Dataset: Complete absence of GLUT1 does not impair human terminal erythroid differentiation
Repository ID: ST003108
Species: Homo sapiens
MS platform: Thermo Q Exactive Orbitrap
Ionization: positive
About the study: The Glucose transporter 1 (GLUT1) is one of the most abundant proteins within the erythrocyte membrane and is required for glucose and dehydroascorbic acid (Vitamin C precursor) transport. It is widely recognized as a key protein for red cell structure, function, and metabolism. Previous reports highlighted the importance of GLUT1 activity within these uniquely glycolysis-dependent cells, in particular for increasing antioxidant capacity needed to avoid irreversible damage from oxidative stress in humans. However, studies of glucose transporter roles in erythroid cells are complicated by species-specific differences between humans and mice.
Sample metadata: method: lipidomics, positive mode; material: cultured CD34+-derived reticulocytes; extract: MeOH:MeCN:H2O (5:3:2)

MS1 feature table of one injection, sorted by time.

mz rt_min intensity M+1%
221.1234 2.05 2.6e4 -
161.0143 2.05 2.6e4 -
985.2343 2.05 2.5e4 -
178.1226 2.05 2.0e4 -
376.3183 2.08 1.0e5 -
385.3786 2.08 9.2e4 -
806.5529 2.08 6.5e4 60
211.1440 2.08 2.5e4 -
313.2735 2.10 1.2e5 -
792.5734 2.10 8.8e4 -
495.3468 2.10 4.6e4 -
180.1091 2.10 3.0e4 -
258.0635 2.10 2.6e4 -
567.3442 2.10 2.5e4 -
158.1540 2.10 2.2e4 -
822.5848 2.12 8.3e4 47
349.2375 2.12 4.3e4 -
175.9853 2.12 1.9e4 -
717.5539 2.14 5.5e4 -
636.4236 2.14 4.7e4 -
692.4858 2.16 1.1e5 -
457.2902 2.16 2.9e4 -
539.4783 2.18 4.2e4 -
592.3973 2.18 4.0e4 -
248.0652 2.18 3.8e4 -
892.5906 2.18 3.7e4 -
265.2525 2.18 2.4e4 -
372.3472 2.18 2.3e4 -
269.1747 2.18 1.8e4 -
1119.2412 2.18 1.7e4 -
245.2336 2.18 1.6e4 -
832.5692 2.21 7.8e4 43
483.4271 2.21 5.8e4 -
776.5423 2.21 3.0e4 -
231.0387 2.21 2.2e4 -
265.2162 2.21 2.1e4 -
172.9757 2.21 1.9e4 -
876.5951 2.23 1.0e5 47
459.2682 2.23 5.5e4 -
517.3183 2.23 5.4e4 -
421.3060 2.23 4.0e4 -
872.5630 2.23 2.5e4 -
283.2266 2.23 1.7e4 -
225.0583 2.23 1.6e4 -
270.2791 2.25 1.1e5 -
399.3258 2.25 8.9e4 -
760.5482 2.25 8.6e4 41
340.3938 2.25 8.4e4 -
385.2344 2.25 5.0e4 -
902.6108 2.25 2.7e4 -
463.3777 2.27 1.0e5 -
228.1959 2.27 8.3e4 -
802.5582 2.27 5.7e4 49
856.5695 2.27 5.6e4 51
314.3416 2.27 5.6e4 -
578.4182 2.27 4.4e4 -
874.5805 2.27 4.1e4 58
209.1535 2.27 2.9e4 -
339.3259 2.27 2.6e4 -
812.5418 2.29 9.0e4 42
395.3885 2.29 7.7e4 -
862.6137 2.29 6.7e4 -
447.0994 2.29 5.5e4 -
429.0888 2.29 5.4e4 -
904.6259 2.29 2.0e4 -
222.1489 2.29 1.7e4 -
298.3468 2.32 5.3e4 -
838.5570 2.32 3.1e4 -
461.3590 2.32 1.6e4 -
842.5886 2.34 7.9e4 46
774.5267 2.34 5.1e4 -
429.2598 2.34 2.7e4 -
886.6152 2.34 2.6e4 -
252.1675 2.34 2.0e4 -
341.3050 2.36 1.1e5 -
359.3156 2.36 9.4e4 -
520.3477 2.36 4.9e4 -
567.3434 2.36 4.6e4 -
433.2543 2.36 4.3e4 -
457.2893 2.36 4.0e4 -
489.2248 2.36 2.9e4 -
463.3011 2.36 2.9e4 -
460.2888 2.36 2.7e4 -
503.2963 2.36 2.4e4 -
359.2174 2.36 2.3e4 -
443.2751 2.36 2.3e4 -
345.2023 2.36 2.3e4 -
445.2551 2.36 2.1e4 -
419.2756 2.36 2.0e4 -
173.0782 2.36 1.9e4 -
423.2703 2.36 1.9e4 -
804.5742 2.38 1.2e5 56
457.3047 2.38 1.1e5 -
814.5582 2.38 8.7e4 48
459.3047 2.38 7.2e4 -
634.4461 2.38 2.9e4 -
581.5251 2.40 4.2e4 -
834.5269 2.40 2.9e4 -
772.5108 2.40 2.9e4 -
318.1911 2.40 1.9e4 -
336.3258 2.42 8.8e4 -
479.3737 2.42 4.5e4 -
325.3102 2.42 3.4e4 -
197.1536 2.42 2.2e4 -
730.5362 2.42 2.2e4 -
267.2318 2.42 1.9e4 -
139.0389 2.45 1.2e5 -
495.2698 2.45 1.2e5 -
770.5321 2.45 1.0e5 -
321.2057 2.45 6.9e4 -
311.2943 2.45 6.3e4 -
742.5371 2.45 6.0e4 -
490.3167 2.45 2.4e4 -
355.2876 2.45 2.4e4 -
344.2277 2.45 2.4e4 -
574.3169 2.45 2.3e4 -
269.1746 2.45 2.2e4 -
225.0582 2.45 2.1e4 -
146.1175 2.45 2.1e4 -
445.1196 2.45 2.0e4 -
228.1595 2.45 2.0e4 -
475.1304 2.47 1.3e5 -
840.5724 2.47 1.1e5 57
399.3466 2.47 9.6e4 -
457.1195 2.47 8.9e4 -
796.5467 2.47 8.8e4 48
744.5530 2.47 7.1e4 -
241.1796 2.47 5.6e4 -
171.1015 2.47 4.6e4 -
758.5316 2.47 3.5e4 -
430.2588 2.47 2.8e4 -
420.2459 2.47 2.8e4 -
223.1692 2.47 2.6e4 -
360.2083 2.47 2.6e4 -
158.1175 2.47 2.5e4 -
239.2004 2.47 2.1e4 -
394.3526 2.47 2.1e4 -
368.3393 2.49 9.8e4 -
259.1692 2.49 8.1e4 -
192.1095 2.49 2.7e4 -
334.1858 2.49 2.4e4 -
784.5471 2.49 2.3e4 -
396.2281 2.49 1.9e4 -
295.1904 2.51 2.2e4 -
196.1332 2.51 1.8e4 -
844.6049 2.53 6.1e4 54
405.2997 2.53 5.8e4 -
989.6449 2.53 3.2e4 -
948.6182 2.55 8.9e4 67
413.3623 2.55 3.4e4 -
828.5377 2.55 2.6e4 -
263.1338 2.55 1.8e4 -
396.3947 2.58 1.1e5 -
360.3235 2.58 1.1e5 -
788.5780 2.58 6.9e4 50
758.5678 2.58 6.9e4 52
756.5163 2.58 5.1e4 -
782.5680 2.58 2.4e4 -
798.5626 2.60 1.2e5 43
786.5623 2.60 4.4e4 63
259.1692 2.62 1.2e5 -
441.2971 2.62 1.1e5 -
506.4204 2.62 6.2e4 -
623.5718 2.62 4.6e4 -
176.9831 2.62 2.1e4 -
973.6503 2.64 1.2e5 -
463.3776 2.64 6.6e4 -
275.1643 2.64 4.0e4 -
267.1591 2.64 3.0e4 -
623.5031 2.64 2.9e4 -
401.2641 2.64 2.7e4 -
822.5628 2.64 2.6e4 -
274.2739 2.64 2.4e4 -
233.0784 2.64 2.2e4 -
485.3590 2.64 2.2e4 -
445.3671 2.66 1.1e5 -
427.3779 2.66 5.6e4 -
824.5780 2.66 5.5e4 -
473.2855 2.66 4.3e4 -
421.2545 2.66 3.6e4 -
764.5205 2.66 3.4e4 -
547.3229 2.66 2.8e4 -
556.4408 2.66 2.5e4 -
141.0910 2.66 2.1e4 -
601.5181 2.68 1.2e5 -
424.4258 2.68 1.1e5 -
1004.6447 2.68 6.2e4 -
225.1596 2.68 3.2e4 -
132.1409 2.68 3.0e4 -
455.3121 2.68 2.5e4 -
387.2486 2.68 2.4e4 -
549.3378 2.68 2.2e4 -
489.2805 2.71 2.8e4 -
537.5353 2.73 8.9e4 -
219.1742 2.73 8.9e4 -
805.6107 2.73 6.2e4 -
517.3120 2.73 3.2e4 -
373.2331 2.73 3.0e4 -
132.1434 2.73 2.2e4 -
1170.7633 2.75 1.2e5 -
